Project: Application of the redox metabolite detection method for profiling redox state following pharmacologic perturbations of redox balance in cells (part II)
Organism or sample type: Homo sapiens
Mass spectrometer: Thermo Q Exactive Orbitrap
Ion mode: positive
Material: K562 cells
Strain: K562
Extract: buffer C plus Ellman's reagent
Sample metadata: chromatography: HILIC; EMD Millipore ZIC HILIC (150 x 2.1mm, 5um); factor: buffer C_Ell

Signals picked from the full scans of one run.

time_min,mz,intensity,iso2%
17.54,146.159,5.0e4,-
17.54,467.694,4.4e4,-
17.58,458.689,9.8e4,-
17.58,297.959,7.5e4,-
17.61,102.013,6.1e4,-
17.61,257.153,4.5e4,-
17.76,152.047,8.9e5,-
17.76,143.039,2.7e5,-
17.76,163.133,2.0e5,-
17.76,198.001,1.1e5,-
17.76,197.017,9.8e4,-
17.76,219.982,6.8e4,-
17.76,146.159,6.7e4,-
17.76,96.957,6.5e4,-
17.76,172.133,6.4e4,-
17.76,414.005,6.2e4,-
17.76,143.107,6.1e4,-
17.76,274.944,6.0e4,-
17.76,374.903,5.6e4,-
17.76,193.143,5.5e4,-
17.76,146.170,5.4e4,-
17.76,236.897,5.2e4,-
17.76,183.101,4.9e4,-
17.76,171.100,4.8e4,-
17.76,184.181,4.8e4,-
17.76,125.090,4.7e4,-
17.76,223.063,4.6e4,-
17.76,149.060,4.5e4,-
17.76,193.133,4.4e4,-
17.76,177.148,4.4e4,-
17.76,178.956,4.4e4,-
17.80,157.122,4.6e4,-
17.87,233.967,5.5e4,-
17.90,155.990,4.9e4,-
18.01,165.087,5.0e4,-
18.01,710.363,4.9e4,-
18.05,139.112,5.9e4,-
18.05,214.939,5.1e4,-
18.09,621.441,6.8e4,-
18.12,162.929,1.7e5,-
18.12,296.925,1.2e5,-
18.12,120.023,6.5e4,-
18.12,212.105,5.8e4,-
18.12,260.880,5.5e4,-
18.12,174.992,5.1e4,-
18.12,196.967,4.5e4,-
18.12,120.972,4.4e4,-
18.16,144.927,8.7e4,-
18.16,146.159,6.1e4,-
18.16,220.937,4.6e4,-
18.20,151.112,7.0e4,-
18.20,621.317,4.8e4,-
18.23,621.191,5.8e4,-
18.23,174.947,4.7e4,-
18.27,214.099,7.0e4,-
18.31,146.159,5.6e4,-
18.34,119.039,5.7e4,-
18.38,362.897,6.4e4,-
18.38,212.085,5.5e4,-
18.38,74.060,5.3e4,-
18.38,177.091,4.7e4,-
18.38,212.086,4.6e4,-
18.42,181.939,8.7e4,-
18.42,166.107,6.1e4,-
18.42,710.362,6.1e4,-
18.42,146.171,5.8e4,-
18.49,218.948,1.7e5,-
18.49,136.950,1.0e5,-
18.53,202.921,3.1e5,-
18.53,140.971,2.7e5,-
18.53,186.944,1.2e5,-
18.53,155.106,6.3e4,-
18.53,284.920,4.8e4,-
18.53,125.096,4.4e4,-
18.56,226.904,2.5e5,-
18.56,186.912,2.3e5,-
18.56,268.893,2.3e5,-
18.56,180.964,2.2e5,-
18.56,308.885,1.9e5,-
18.56,226.936,1.0e5,-
18.56,206.943,7.3e4,-
18.56,162.953,6.9e4,-
18.56,242.913,5.4e4,-
18.56,306.902,4.7e4,-
18.60,266.896,1.6e5,-
18.60,374.857,1.5e5,-
18.60,286.928,1.2e5,-
18.60,378.878,1.1e5,-
18.60,332.868,1.1e5,-
18.60,292.907,7.8e4,-
18.60,312.907,7.3e4,-
18.60,482.822,6.7e4,-
18.60,480.821,6.6e4,-
18.60,398.839,5.5e4,-
18.60,398.872,5.4e4,-
18.60,378.904,5.2e4,-
18.60,358.879,5.1e4,-
18.60,460.840,4.6e4,-
18.63,546.793,1.1e5,-
18.63,484.843,9.7e4,-
